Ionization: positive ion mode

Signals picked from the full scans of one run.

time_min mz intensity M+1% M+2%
1.64 277.033 5.6e1 - -
1.65 252.970 1.0e2 - -
1.65 231.975 8.1e1 - -
1.65 130.049 7.3e1 - -
1.66 211.961 1.5e2 - -
1.66 231.972 1.0e2 - -
1.66 171.968 5.0e1 - -
1.67 456.839 6.1e1 - -
1.67 217.955 5.1e1 - -
1.67 326.962 1.5e2 - -
1.67 224.968 8.8e1 - -
1.67 233.963 5.9e1 - -
1.67 453.836 5.7e1 - -
1.67 450.841 5.7e1 - -
1.67 147.940 5.4e1 - -
1.68 169.973 1.1e2 - -
1.68 229.965 5.7e1 - -
1.68 214.965 5.1e1 - -
1.69 186.976 9.9e1 - -
1.69 258.978 5.1e1 - -
1.70 454.838 5.9e1 - -
1.71 277.028 7.4e1 - -
1.72 185.971 8.4e1 - -
1.72 224.970 7.6e1 27 32
1.76 182.961 7.4e1 - -
1.77 142.990 6.4e1 - -
1.78 270.093 6.2e1 - -
1.81 289.971 6.4e1 - -
1.83 138.978 5.7e1 - -
1.83 312.121 5.0e1 - -
1.84 217.964 1.4e2 - -
1.84 171.988 1.4e2 - -
1.84 101.021 1.3e2 - -
1.84 182.079 1.0e2 15 -
1.84 308.082 6.0e1 - -
1.84 173.982 5.7e1 - -
1.85 307.072 1.0e2 - -
1.85 254.982 7.4e1 - -
1.86 241.152 5.6e1 - -
1.88 149.932 5.3e1 - -
1.89 125.964 5.0e1 - -
1.94 154.965 8.7e1 - -
1.95 297.075 5.2e1 - -
1.95 428.029 4.8e1 - -
1.96 507.983 2.0e2 20 50
1.96 297.078 6.4e1 - -
1.96 210.060 6.3e1 - -
1.96 192.049 5.7e1 - -
1.99 139.988 6.9e1 - -
2.00 139.986 8.7e1 - -
2.02 140.993 1.3e2 - -
2.03 158.960 1.8e2 - -
2.03 383.840 5.3e1 - -
2.05 100.507 1.8e2 - -
2.06 137.963 5.0e1 - -
2.07 138.977 7.8e1 - -
2.07 140.951 7.7e1 - -
2.07 380.835 5.2e1 - -
2.08 128.951 6.7e1 - -
2.09 117.960 1.2e2 - -
2.09 113.963 1.1e2 - -
2.09 125.966 5.2e1 - -
2.10 142.989 6.4e1 - -
2.12 180.085 1.0e2 - -
2.12 342.134 9.1e1 24 -
2.13 240.924 1.4e2 - -
2.13 284.953 1.1e2 - -
2.14 241.932 1.9e2 - -
2.14 341.921 1.7e2 - -
2.14 197.927 1.6e2 - -
2.14 376.896 1.4e2 - -
2.14 170.963 8.1e1 - -
2.14 199.925 7.5e1 - -
2.14 366.956 7.5e1 - -
2.15 247.924 1.8e2 - -
2.15 258.933 1.0e2 - -
2.15 399.921 9.4e1 - -
2.15 524.951 7.9e1 - -
2.15 515.893 7.6e1 - -
2.15 473.919 6.5e1 - -
2.15 223.487 5.8e1 - -
2.15 623.812 5.5e1 - -
2.15 425.914 5.5e1 - -
2.15 283.898 5.1e1 - -
2.16 294.932 2.0e2 - -
2.16 238.956 1.3e2 - -
2.16 378.913 1.2e2 - -
2.16 379.923 1.1e2 - -
2.16 515.902 8.5e1 - -
2.16 524.944 8.0e1 - -
2.16 344.917 7.9e1 - -
2.16 285.894 7.8e1 - -
2.16 282.933 7.5e1 - -
2.16 390.918 6.8e1 - -
2.16 353.926 5.9e1 - -
2.16 454.931 5.5e1 - -
2.17 310.958 2.0e2 - -
2.17 215.460 2.0e2 16 -
2.17 388.921 1.8e2 - -
2.17 331.923 1.8e2 - -
2.17 142.620 1.7e2 - -
2.17 372.900 1.7e2 - -
2.17 335.917 1.6e2 - -
2.17 311.958 1.3e2 - -
2.17 287.896 1.1e2 - -
2.17 283.005 1.0e2 - -
2.17 235.003 1.0e2 - -
2.17 525.933 8.9e1 - -
2.17 242.456 8.8e1 - -
2.17 517.899 7.7e1 - -
2.17 625.812 7.0e1 - -
2.17 474.927 6.8e1 - -
2.17 542.913 6.6e1 - -
2.17 249.923 6.1e1 - -
2.17 307.457 6.0e1 - -
2.17 380.931 5.8e1 - -
2.17 109.981 5.7e1 - -
2.17 407.884 5.4e1 - -
2.17 289.896 5.3e1 - -
2.17 477.906 5.0e1 - -
2.17 584.786 5.0e1 - -
2.17 624.805 4.9e1 - -
2.17 163.990 1.8e2 - -
2.17 169.965 1.5e2 - -
2.17 231.475 1.4e2 16 -
2.17 289.013 1.3e2 - -
2.17 427.913 1.0e2 - -
2.17 423.930 1.0e2 - -
2.17 239.956 7.7e1 - -
2.17 199.923 7.3e1 - -
2.17 350.978 7.0e1 - -
2.17 408.884 6.1e1 - -
2.17 389.935 5.7e1 - -
2.17 518.917 5.6e1 - -
2.17 333.924 5.6e1 - -
2.17 405.910 5.6e1 - -
2.17 168.964 5.5e1 - -
2.19 286.932 1.5e2 - -
2.19 284.956 1.0e2 - -
2.19 323.040 5.6e1 - -
2.20 321.044 1.5e2 - -
2.21 254.155 6.7e1 - -
2.21 149.934 5.1e1 - -
2.24 141.957 1.7e2 - -
2.24 139.986 6.2e1 - -
2.24 103.057 6.1e1 - -
2.26 101.965 9.1e1 - -
2.27 182.961 7.2e1 - -
2.27 140.950 5.8e1 - -
2.28 140.993 1.2e2 - -
2.28 286.132 6.6e1 - -
2.31 147.932 4.9e1 - -
2.32 138.979 8.1e1 - -
2.33 247.984 7.3e1 - -
2.34 209.041 7.5e1 - -
2.35 305.117 7.7e1 - -
2.36 321.091 7.6e1 - -
2.36 192.999 7.2e1 - -
2.36 185.996 6.7e1 - -
2.38 186.953 8.1e1 - -
2.39 297.077 5.2e1 - -
2.39 114.958 6.5e1 - -
2.40 355.048 6.3e1 - -
2.40 291.079 5.0e1 - -
2.48 382.835 4.8e1 - -
2.49 131.048 5.0e1 - -
2.50 167.089 1.4e2 - -
2.51 130.966 6.0e1 - -
2.52 114.961 6.2e1 - -
2.53 142.990 2.0e2 - -
2.53 138.978 8.2e1 - -
2.54 147.934 5.4e1 - -
2.54 205.998 5.3e1 - -
2.57 139.986 8.1e1 - -
2.60 256.039 6.3e1 - -
2.62 147.938 6.1e1 - -
2.64 220.113 1.9e2 15 -
2.66 433.119 8.4e1 - -
2.70 206.042 1.5e2 - -
2.70 297.078 4.8e1 - -
2.71 113.963 1.3e2 - -
2.71 158.960 1.7e2 - -
2.73 147.934 6.5e1 - -
2.77 456.060 5.9e1 - -
2.79 238.089 1.9e2 13 -
2.79 188.108 1.9e2 - -
2.79 220.079 1.7e2 - -
2.79 319.123 1.4e2 - -
2.79 400.137 1.2e2 - -
2.79 294.006 1.0e2 - -
2.79 453.050 7.4e1 - -
2.79 540.004 5.4e1 - -
2.80 534.012 1.2e2 - -
2.80 296.001 5.9e1 - -
2.80 149.932 5.7e1 - -
2.82 186.964 1.4e2 - -
2.82 137.963 5.4e1 - -
2.84 191.021 8.8e1 - -
2.84 128.951 7.0e1 - -
2.84 114.959 6.5e1 - -
